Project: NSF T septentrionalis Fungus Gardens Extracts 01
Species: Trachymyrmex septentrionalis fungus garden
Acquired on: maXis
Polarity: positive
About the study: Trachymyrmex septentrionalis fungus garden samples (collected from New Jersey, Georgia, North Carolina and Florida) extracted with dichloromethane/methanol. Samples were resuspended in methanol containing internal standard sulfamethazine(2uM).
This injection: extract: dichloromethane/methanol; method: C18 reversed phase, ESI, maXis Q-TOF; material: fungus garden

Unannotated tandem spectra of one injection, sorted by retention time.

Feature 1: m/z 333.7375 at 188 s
[179.1614:5] [188.1591:7] [191.1821:4] [196.1342:4] [199.1481:8] [206.1666:6] [217.1609:6] [218.1922:5] [220.0634:8] [239.1463:5] [240.1178:10] [256.1545:26] [257.1633:10] [274.1647:38] [275.1700:6] [276.1642:4] [277.0724:6] [281.0572:5] [284.1488:61] [285.1523:10] [302.1599:100] [302.2459:48] [303.1665:19] [304.1599:8] [315.7285:5] [320.2529:6] [324.7292:5] [329.2961:4]

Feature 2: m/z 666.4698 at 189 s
[274.1616:9] [302.1611:39] [302.2522:17] [303.2488:12] [320.1711:28] [321.1659:9] [347.3043:100] [348.3048:21] [666.4658:14]

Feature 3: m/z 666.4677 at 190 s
[274.1648:15] [284.1479:10] [302.1595:45] [302.2473:20] [303.1632:12] [303.2491:6] [320.1678:24] [321.1717:6] [347.3051:100] [348.3107:20] [630.4523:4] [648.4650:6] [666.4676:23]

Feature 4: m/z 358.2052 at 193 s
[174.1416:15] [201.1315:14] [208.1570:16] [209.0756:12] [215.1365:11] [235.0903:16] [246.0622:14] [256.1521:20] [268.1714:11] [274.1776:64] [275.1614:12] [283.1470:11] [284.1495:24] [285.1562:11] [290.1285:11] [290.9139:11] [300.1238:10] [302.1592:100] [302.2459:57] [303.2534:14] [313.2041:9] [322.8958:13] [331.1843:14] [339.2183:12] [339.6597:12] [340.1889:44] [340.2198:14] [340.7001:9]

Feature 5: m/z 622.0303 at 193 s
[244.1478:19] [248.9829:7] [309.1158:8] [320.9911:7] [327.9266:10] [336.0403:12] [343.0851:10] [345.9051:9] [348.2098:7] [372.1879:7] [376.9924:7] [425.8924:11] [430.1337:12] [448.7374:8] [450.1750:7] [460.9044:7] [467.2271:7] [469.1627:10] [477.9897:9] [478.9852:7] [482.2206:9] [492.9432:10] [498.0753:8] [539.9993:9] [544.5004:8] [584.2289:8] [602.7880:8] [622.0269:100]

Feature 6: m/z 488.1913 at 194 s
[196.0555:12] [198.9651:13] [205.1281:13] [212.9337:12] [214.0682:11] [226.0453:12] [253.1430:16] [260.1513:17] [274.1606:12] [276.1807:100] [276.2512:11] [277.1856:23] [279.0745:10] [303.1107:11] [306.9054:10] [333.2051:11] [334.2366:18] [335.0481:15] [346.9419:10] [347.1714:13] [355.0798:14] [358.1919:11] [387.9993:14] [393.9548:11] [396.0924:20] [424.1963:15] [428.0193:11] [428.0524:11]

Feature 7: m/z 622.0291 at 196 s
[194.0467:24] [214.1387:13] [229.0889:16] [236.1488:20] [280.0751:20] [305.1068:11] [309.9558:18] [331.9570:13] [345.9213:14] [363.0306:16] [375.0579:12] [380.0848:22] [384.0421:13] [391.1489:14] [444.1972:19] [446.8347:12] [478.0069:16] [482.0390:13] [494.1115:12] [494.1471:15] [500.1794:13] [540.0040:33] [543.1967:13] [548.2836:16] [584.3344:16] [588.2756:14] [591.1833:13] [622.0323:100]

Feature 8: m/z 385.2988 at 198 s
[201.1640:5] [202.1220:8] [202.1819:9] [204.0997:4] [219.0831:5] [222.1610:5] [233.1474:4] [252.1256:5] [254.0401:5] [254.1370:4] [257.0191:8] [267.1054:10] [277.0794:7] [283.9609:5] [287.2578:5] [288.2598:5] [291.0745:5] [304.2648:100] [305.2710:15] [306.0526:5] [318.2154:7] [330.0516:5] [331.2300:6] [331.3173:6] [340.8507:5] [345.0481:5] [349.3202:87] [350.3241:31]

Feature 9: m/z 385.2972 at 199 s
[180.0282:4] [191.9718:5] [201.1616:4] [235.0036:5] [266.8721:4] [286.2537:13] [304.2644:34] [305.2647:17] [349.3200:100] [350.3254:26]

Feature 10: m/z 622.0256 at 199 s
[238.9923:10] [264.9744:10] [279.1194:10] [292.9257:10] [306.7590:7] [307.1287:10] [314.9136:11] [316.0419:10] [320.9653:10] [330.3875:8] [335.1646:13] [349.1350:9] [349.3300:7] [353.9418:10] [380.1154:8] [415.0988:8] [416.1339:7] [420.5171:11] [430.4891:10] [443.1897:9] [457.9743:8] [469.9864:8] [484.1266:7] [491.3640:7] [550.1740:9] [556.7921:8] [599.1065:10] [622.0284:100]

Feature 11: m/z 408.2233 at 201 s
[187.0300:8] [193.0839:5] [244.1571:20] [257.0181:7] [264.0219:6] [276.1821:100] [277.1821:11] [280.1658:6] [295.1924:4] [297.1258:4] [325.2146:4] [356.1112:6] [386.2520:8] [408.2208:5]

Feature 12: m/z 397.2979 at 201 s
[173.1342:8] [195.0396:7] [196.0846:8] [219.1713:10] [227.1204:10] [228.1433:6] [239.9708:8] [244.0916:6] [252.9482:4] [266.0823:5] [271.0367:9] [286.2456:6] [287.7325:7] [292.1598:10] [293.2315:7] [302.2418:11] [304.2628:100] [305.2707:15] [305.3653:9] [324.8692:6] [339.1287:4] [353.1961:5] [369.2011:8] [374.8782:7] [379.2875:6] [381.1632:8]

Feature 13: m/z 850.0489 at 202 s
[339.1521:10] [371.0282:11] [407.1768:13] [453.2019:10] [480.9507:11] [491.0033:11] [499.2092:11] [506.1266:15] [513.8621:11] [517.4461:13] [538.9632:10] [542.1015:14] [548.0099:13] [557.2158:12] [559.1281:14] [561.3680:12] [579.3166:14] [599.5375:12] [616.3843:11] [621.3438:12] [630.5617:16] [659.6990:11] [665.3210:13] [691.0303:11] [739.0266:11] [789.2450:12] [808.0062:100] [808.9900:30]

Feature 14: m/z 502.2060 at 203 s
[188.9086:6] [217.1565:9] [225.0647:8] [226.1200:10] [244.1528:6] [245.1554:6] [247.1287:12] [276.1802:100] [277.2027:14] [292.0061:7] [294.0700:8] [308.0776:6] [319.0136:12] [320.9682:7] [322.9532:10] [333.0155:7] [336.9994:11] [342.9871:6] [347.3025:17] [354.9517:8] [356.8530:8] [359.2444:10] [387.1200:7] [419.1135:9] [456.3229:8] [459.3157:7] [485.1791:6] [502.1996:6]

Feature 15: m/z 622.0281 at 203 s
[185.0955:37] [260.7940:48] [269.9305:46] [288.1540:32] [312.8746:41] [323.0922:33] [356.1943:53] [359.1952:63] [365.2162:50] [367.2132:34] [371.9096:32] [389.0812:56] [391.1665:47] [393.9693:100] [401.4857:38] [414.0390:46] [417.8996:54] [455.9926:47] [479.9081:31] [484.9086:40] [488.1299:33] [526.1409:46] [539.9940:58] [540.7075:48] [541.0150:38] [543.3007:40] [560.2308:37] [586.1972:41]

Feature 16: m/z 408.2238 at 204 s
[212.1266:5] [244.0259:5] [244.1562:13] [252.0513:5] [276.1812:100] [277.1885:11] [278.1869:4] [366.1837:5] [408.2238:8]

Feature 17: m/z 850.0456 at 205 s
[213.1265:10] [245.0834:9] [269.1372:8] [304.2702:8] [380.1740:8] [390.4170:10] [411.1304:9] [417.3954:9] [428.8779:14] [434.9832:9] [482.9258:11] [512.0193:10] [516.9108:8] [527.1293:8] [556.2006:9] [563.1489:9] [573.9573:8] [578.1463:10] [607.1404:10] [612.0033:10] [620.0785:8] [624.7587:9] [666.5831:8] [688.0752:9] [694.2428:8] [718.1082:10] [808.0043:100] [809.0175:12]

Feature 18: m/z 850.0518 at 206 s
[249.0709:18] [253.1450:13] [254.1404:10] [289.0287:9] [304.8523:13] [310.9381:8] [317.0875:14] [393.0471:9] [393.4245:10] [406.7178:10] [449.2269:10] [498.1723:11] [521.0347:11] [522.0238:12] [577.6624:18] [595.8727:11] [609.5567:15] [627.8494:9] [641.2898:14] [644.6817:9] [650.9210:9] [668.2807:12] [713.0646:14] [733.5391:15] [760.0668:9] [782.3138:11] [808.0070:100] [809.0120:24]

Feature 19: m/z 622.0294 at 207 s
[245.0421:8] [306.1035:9] [346.0027:12] [352.1049:10] [357.1637:10] [360.0941:11] [362.9592:9] [378.1708:12] [382.9123:9] [393.9738:9] [403.0254:18] [406.1625:11] [417.2487:11] [440.8969:10] [442.7919:9] [444.1560:10] [449.1788:9] [458.9131:12] [471.1944:8] [476.1103:10] [520.1562:11] [528.7010:11] [529.0413:9] [529.2521:10] [540.0131:14] [543.1967:13] [561.2584:11] [622.0288:100]

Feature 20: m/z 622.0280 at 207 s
[210.0630:8] [212.1251:8] [226.9114:7] [233.0460:7] [279.0477:9] [289.1181:9] [301.1007:10] [332.9947:8] [357.2047:11] [357.2449:8] [366.0976:9] [378.1746:7] [388.1120:10] [391.2054:10] [393.9680:14] [415.9881:10] [431.0012:7] [433.9811:8] [454.9485:8] [460.3532:8] [476.0433:7] [540.0097:15] [559.9951:8] [578.2889:9] [584.2908:7] [584.9795:8] [600.9929:9] [622.0298:100]

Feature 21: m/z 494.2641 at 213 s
[212.1264:6] [242.7868:6] [279.0043:7] [297.0768:7] [306.1146:7] [314.1422:6] [316.8208:6] [329.9202:9] [333.0047:5] [341.1696:7] [341.2160:7] [352.0358:6] [356.9508:7] [359.0557:6] [379.0862:5] [397.0948:5] [399.9432:5] [412.2177:20] [412.3957:9] [413.2335:19] [419.1693:8] [421.2168:9] [425.0316:6] [432.1956:6] [448.2232:8] [466.2645:12] [489.2079:8] [494.2598:100]

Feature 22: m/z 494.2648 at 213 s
[186.1707:4] [211.1328:8] [221.1294:6] [229.0770:5] [231.0130:5] [231.1126:4] [235.1445:7] [265.1324:4] [269.0275:4] [277.0946:7] [306.1577:6] [319.2291:4] [321.1000:4] [325.1300:5] [325.2276:5] [345.9606:4] [376.1826:4] [383.1298:3] [411.2215:4] [412.2240:24] [412.9362:7] [413.2340:11] [417.0947:4] [422.2040:6] [437.1059:7] [457.7030:4] [492.2578:5] [494.2618:100]

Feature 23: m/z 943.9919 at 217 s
[299.1706:11] [452.7037:9] [456.1142:15] [507.4937:13] [570.9893:7] [596.2594:9] [598.7459:10] [611.0585:11] [636.7349:9] [639.3168:12] [644.9567:8] [672.0068:8] [676.2116:9] [681.1479:14] [687.8451:18] [688.9625:10] [696.0489:12] [706.3427:8] [708.8198:8] [733.7932:11] [751.9360:8] [755.1146:9] [758.2213:12] [768.7929:8] [783.3868:8] [794.7078:10] [853.7178:12] [943.9847:100]

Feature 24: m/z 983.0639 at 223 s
[217.0775:14] [231.0667:11] [233.0770:16] [344.1585:13] [362.9848:14] [373.1853:10] [575.9848:16] [608.9711:10] [615.2889:13] [617.1169:13] [622.7783:10] [624.6519:11] [627.4322:13] [654.4785:13] [680.3182:12] [684.4384:12] [719.1011:18] [724.7544:13] [739.2491:10] [761.9543:24] [764.5057:11] [772.3885:16] [814.9977:13] [840.5963:11] [922.0090:100] [923.0194:31] [923.2784:11] [934.1019:17]

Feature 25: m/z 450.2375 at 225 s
[176.1433:11] [212.9836:17] [231.0586:9] [236.1492:9] [237.1592:10] [269.1077:8] [274.1688:13] [279.1194:12] [287.1732:10] [289.9862:12] [297.0824:11] [304.0669:20] [339.0687:8] [339.2229:11] [347.0945:17] [351.1600:9] [357.2482:11] [360.1918:11] [376.8261:14] [381.1960:9] [396.2226:14] [405.2335:15] [413.2019:8] [422.2513:17] [435.3291:10] [447.2900:9] [448.2251:21] [450.2382:100]

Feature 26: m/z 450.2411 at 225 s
[208.0055:5] [225.0399:5] [225.1961:5] [229.0210:8] [250.0174:7] [254.1965:6] [259.1685:6] [264.9452:5] [271.0805:5] [277.9666:7] [283.0496:5] [283.0812:5] [301.0780:7] [310.8717:5] [313.0930:7] [315.9406:5] [331.0819:7] [336.9967:5] [345.0130:5] [346.9989:5] [353.1053:7] [371.4554:5] [374.0051:9] [405.2221:9] [406.2173:5] [422.2495:16] [448.2505:10] [450.2390:100]

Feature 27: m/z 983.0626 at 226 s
[241.1384:16] [249.0745:14] [289.0744:14] [353.9880:25] [372.1884:14] [375.1234:17] [381.1905:13] [383.1368:15] [398.9415:13] [409.1907:13] [448.8686:12] [477.0508:13] [483.1574:12] [523.0688:22] [529.6702:16] [549.1741:12] [638.2849:13] [643.9601:12] [719.0305:14] [720.2074:17] [752.9270:19] [753.4290:23] [818.9202:12] [912.2603:12] [921.5021:16] [922.0112:100] [923.0195:15] [943.9835:37]

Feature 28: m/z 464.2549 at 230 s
[175.0468:8] [178.1212:8] [185.9912:7] [251.1233:7] [259.1273:6] [269.0072:7] [270.9263:7] [271.1535:6] [273.1446:6] [309.1106:7] [335.9618:8] [351.2405:7] [376.2238:10] [379.0296:6] [386.1597:7] [395.1124:6] [404.8657:6] [407.1884:8] [408.1278:7] [418.2478:12] [419.2343:24] [420.2220:12] [428.9645:6] [436.2581:27] [437.2639:16] [438.2883:6] [462.2436:15] [464.2567:100]

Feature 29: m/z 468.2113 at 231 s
[204.1045:19] [212.0746:13] [239.8994:14] [255.1413:18] [257.0739:19] [269.1230:15] [270.8164:19] [300.0976:18] [306.1587:20] [314.9442:13] [327.1017:19] [336.1789:16] [338.1764:24] [344.0962:16] [363.1777:18] [365.1876:100] [366.1986:14] [369.1378:14] [393.1746:17] [396.2295:43] [409.1703:18] [432.8131:14] [437.2637:26] [440.2209:16] [441.1327:17] [441.2259:26] [465.2614:19] [466.2644:16]

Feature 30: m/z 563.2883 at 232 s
[174.1351:10] [197.1303:6] [229.1600:6] [249.0912:7] [259.0194:7] [313.0000:5] [322.0943:6] [334.9340:8] [337.2135:6] [356.1305:7] [385.2425:9] [392.2046:7] [395.0124:9] [405.2230:7] [415.1098:5] [417.2170:100] [418.2236:28] [437.1320:5] [448.9467:6] [450.1204:8] [451.1548:6] [474.2490:12] [481.2539:5] [513.7514:9] [530.1970:6] [537.3046:5] [550.0339:5] [563.2917:8]

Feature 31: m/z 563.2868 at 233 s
[174.1357:13] [233.1108:13] [278.1091:11] [279.1472:10] [290.8763:14] [297.1524:15] [312.9148:12] [319.2468:10] [331.0354:12] [336.1563:13] [338.9539:13] [348.0362:19] [374.1024:12] [376.0334:13] [379.1737:11] [384.1026:19] [395.1453:21] [402.8250:12] [411.0110:17] [417.2163:100] [418.2424:11] [422.1684:11] [450.2535:16] [474.2570:11] [476.2526:12] [488.1080:16] [525.8638:15] [563.2807:14]

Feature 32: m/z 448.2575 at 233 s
[164.9869:4] [232.0838:6] [242.1156:12] [244.9413:7] [248.9987:6] [251.1175:4] [280.9884:6] [289.0875:8] [289.1418:9] [304.0595:9] [317.0038:4] [334.2055:5] [335.1311:5] [341.1279:4] [345.1701:10] [346.9601:5] [363.0908:5] [367.1947:4] [372.6775:6] [412.2849:4] [420.2444:6] [422.2661:4] [427.1898:3] [431.2441:4] [433.2678:7] [437.1274:8] [446.1816:4] [448.2579:100]

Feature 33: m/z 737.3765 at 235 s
[188.0405:5] [232.9596:6] [269.1075:6] [313.0620:6] [331.1457:6] [342.1572:6] [424.1558:6] [428.1169:5] [462.6690:6] [463.9712:8] [473.8224:5] [476.2505:11] [477.1316:5] [501.1428:7] [501.1774:5] [507.4343:7] [522.6019:5] [545.9649:6] [558.1771:6] [577.2709:5] [593.1877:5] [640.2148:5] [642.3273:5] [663.7863:6] [672.3324:6] [709.3777:8] [733.3342:5] [737.3759:100]

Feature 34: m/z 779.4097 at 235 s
[246.1317:11] [328.9495:10] [343.0281:11] [401.0155:14] [409.2113:14] [417.2391:11] [479.1209:16] [506.8071:15] [507.1705:11] [541.5970:11] [542.4763:12] [560.1691:17] [577.2352:11] [589.8162:10] [598.3584:12] [606.8086:10] [663.0729:10] [666.2115:13] [668.3379:12] [673.3396:12] [690.1740:12] [700.3901:13] [724.1712:14] [761.4034:26] [762.4139:22] [763.4038:16] [765.3226:12] [779.4069:100]

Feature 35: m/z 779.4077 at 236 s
[185.1298:10] [254.1035:10] [309.1588:14] [346.1824:15] [371.1897:10] [387.2040:10] [451.1646:16] [468.2484:12] [496.1062:14] [499.2813:12] [503.9506:10] [542.3205:15] [546.9551:11] [550.6162:12] [573.9689:15] [598.1727:14] [617.1578:10] [654.9304:11] [673.3543:10] [683.0695:11] [693.9899:16] [722.3690:11] [743.3868:12] [761.3940:56] [761.4684:18] [762.3985:39] [763.4005:15] [779.4099:100]

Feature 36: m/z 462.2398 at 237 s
[175.1293:2] [192.1557:3] [193.1284:3] [211.0460:2] [239.0948:3] [242.0898:2] [257.0978:2] [277.0447:2] [284.1818:2] [284.9100:2] [286.1571:3] [295.1042:2] [295.1439:2] [297.0973:2] [303.9456:2] [349.2185:2] [350.2013:3] [357.1953:3] [368.1288:3] [378.1462:2] [403.0667:2] [413.2406:2] [417.2230:3] [420.1671:2] [420.2245:2] [434.2432:3] [444.2305:6] [462.2383:100]

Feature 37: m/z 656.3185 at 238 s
[183.1035:15] [204.0578:9] [213.0916:13] [225.0954:12] [273.1335:9] [371.6809:18] [417.2200:32] [424.7159:14] [449.2639:9] [464.2226:9] [472.1950:11] [476.2561:100] [477.2505:41] [478.2583:15] [482.0292:14] [482.0927:15] [482.2062:15] [504.1621:9] [531.7100:12] [533.3123:10] [539.9179:15] [548.4076:9] [557.1443:10] [560.1069:13] [572.8700:12] [597.9832:11] [640.3197:9] [656.3191:83]

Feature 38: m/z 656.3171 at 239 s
[183.0326:16] [239.0902:21] [263.1469:20] [288.1587:16] [313.1986:17] [361.0723:15] [380.1744:18] [389.1406:16] [401.2205:16] [417.2191:100] [418.2195:61] [443.1849:21] [448.2607:32] [448.8332:15] [453.2162:25] [476.2551:75] [482.0979:16] [482.1973:15] [493.2353:17] [498.4821:17] [514.0139:15] [516.2391:16] [522.0047:17] [539.9739:15] [541.1983:18] [552.1586:19] [654.2948:50] [656.3132:81]

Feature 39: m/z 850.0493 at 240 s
[244.1278:11] [300.0913:8] [313.1367:7] [355.1870:6] [370.0692:7] [380.1639:8] [406.1027:7] [417.2193:7] [457.7012:9] [494.2568:13] [503.0564:8] [517.2504:9] [538.0954:6] [539.2096:7] [546.7963:8] [554.6517:15] [556.8093:7] [557.1520:6] [560.0605:8] [614.2956:6] [617.1471:6] [624.4584:8] [641.3187:7] [677.9934:6] [734.1600:10] [749.7547:6] [752.2327:10] [807.9986:100]

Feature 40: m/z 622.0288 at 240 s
[236.1469:53] [294.2137:17] [336.1607:14] [337.1668:11] [402.9121:17] [407.3286:12] [416.2337:15] [416.8566:16] [426.7980:13] [429.2228:17] [430.2674:17] [441.4686:13] [446.8770:12] [467.9917:13] [474.2520:17] [477.9955:31] [478.2552:31] [492.9180:12] [533.2209:20] [538.3047:16] [539.0933:12] [540.0067:22] [554.6071:15] [560.2277:20] [582.3232:16] [585.0186:15] [620.3702:17] [622.0268:100]

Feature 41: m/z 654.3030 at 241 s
[284.0891:7] [289.1383:10] [343.0504:8] [355.4323:10] [370.8849:9] [385.0406:7] [403.0981:8] [417.2174:100] [418.2161:24] [419.2346:9] [450.2006:10] [452.4492:10] [462.2549:9] [467.0168:12] [470.6798:7] [472.2441:11] [474.2363:33] [476.2466:15] [477.2634:10] [478.2475:9] [489.2180:8] [507.0487:9] [514.0611:7] [543.1064:9] [588.2603:7] [608.3123:9] [652.3376:14] [654.3035:67]

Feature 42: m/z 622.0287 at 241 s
[204.1080:14] [231.0904:11] [236.1511:38] [257.1236:10] [265.8611:13] [291.9379:10] [308.1147:8] [330.9695:9] [336.1583:13] [350.1391:10] [365.2289:8] [379.4689:9] [390.6830:14] [429.2192:10] [432.1906:9] [434.4876:10] [447.2294:9] [455.9878:11] [462.9635:10] [483.9985:11] [492.9241:10] [525.2185:14] [531.1495:9] [539.9995:18] [550.1993:13] [618.2848:9] [620.2842:10] [622.0317:100]

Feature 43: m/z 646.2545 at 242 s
[246.1637:15] [306.1759:15] [321.2021:13] [381.1851:15] [390.9107:13] [414.1168:14] [421.1655:16] [431.2358:18] [438.9221:18] [440.2513:14] [446.9673:14] [447.2267:22] [459.0136:13] [476.2467:16] [477.2357:33] [503.3269:13] [506.2648:62] [507.2635:14] [534.2653:100] [535.2506:23] [535.2921:13] [536.2647:17] [552.2938:24] [607.2769:26] [608.2878:13] [611.3158:14] [619.2638:22] [630.2929:16]

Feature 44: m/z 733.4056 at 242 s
[232.1340:7] [262.1084:6] [312.1831:5] [363.1174:6] [381.1210:7] [391.2981:6] [442.0826:6] [499.1276:7] [516.1906:5] [544.1313:5] [546.3075:7] [559.1727:5] [578.5723:8] [585.2516:5] [589.4767:7] [590.2066:5] [591.1903:5] [598.2621:6] [601.0217:5] [614.2415:8] [630.7753:5] [642.8986:9] [657.1880:8] [672.2874:6] [682.2249:5] [706.8050:6] [731.3127:5] [733.4037:100]

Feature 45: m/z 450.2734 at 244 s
[186.0857:5] [194.0202:6] [210.0701:4] [213.0857:4] [221.1693:7] [225.0887:6] [233.1673:6] [233.9783:7] [236.0014:5] [253.1068:4] [254.1221:5] [274.8904:6] [275.1758:5] [276.1351:5] [282.9409:7] [302.9715:7] [305.9032:5] [315.2074:5] [324.9557:5] [331.1194:7] [355.9151:5] [357.0736:4] [359.2405:4] [387.2290:6] [388.2484:6] [406.2525:10] [448.2565:12] [450.2727:100]

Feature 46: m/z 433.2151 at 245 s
[197.1269:7] [213.1275:15] [224.9182:17] [228.0737:15] [229.0356:14] [237.1030:10] [249.0472:8] [253.1671:10] [257.0396:11] [283.1341:8] [285.0783:14] [293.1804:24] [294.2056:8] [295.1226:12] [326.1578:11] [330.8620:8] [331.9627:10] [350.9064:13] [364.9271:5] [368.1721:11] [392.1509:6] [397.0686:13] [431.2248:11] [433.2100:100]

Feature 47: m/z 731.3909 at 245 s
[218.0762:19] [242.0107:20] [279.1223:21] [307.1218:23] [319.0039:14] [329.1849:16] [341.2323:14] [357.8801:16] [377.0586:20] [383.1960:16] [391.9689:19] [439.1352:14] [443.5056:23] [470.6961:17] [492.1614:16] [517.6675:19] [518.8931:16] [551.0934:17] [569.2811:16] [572.1627:15] [577.1248:21] [582.1940:14] [600.6259:18] [602.2366:16] [662.3448:24] [663.2249:15] [667.5773:25] [731.3907:100]

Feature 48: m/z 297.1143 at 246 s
[166.0672:29] [202.1044:7] [214.9945:13] [218.9537:9] [225.1624:12] [226.1323:15] [226.1513:10] [226.8968:15] [243.2131:11] [248.9504:5] [277.0978:15] [295.1576:6] [297.1176:100]

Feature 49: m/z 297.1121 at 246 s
[166.0659:28] [182.0592:6] [212.9386:7] [244.1014:4] [246.9373:9] [270.3019:6] [271.1220:6] [295.1632:5] [297.1125:100]

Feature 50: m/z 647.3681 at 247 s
[184.0734:4] [202.1305:4] [219.1420:3] [236.1496:4] [238.1119:4] [240.1377:4] [252.1548:4] [264.1256:4] [381.2993:5] [424.2490:5] [425.1532:3] [430.9835:4] [447.2417:4] [464.2325:3] [519.7845:4] [534.2628:4] [545.2821:4] [552.2706:4] [553.3175:3] [559.3218:9] [571.3414:4] [577.3250:8] [589.4197:4] [589.8030:3] [591.3215:3] [611.5153:3] [629.3616:22] [647.3686:100]

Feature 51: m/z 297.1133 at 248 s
[165.0541:1] [166.0647:12] [167.0673:3] [184.0364:2] [187.0822:2] [237.0956:2] [241.0989:1] [245.0920:1] [250.9660:3] [254.9200:1] [266.9891:1] [271.0878:3] [271.1139:1] [294.6833:2] [297.1131:100]
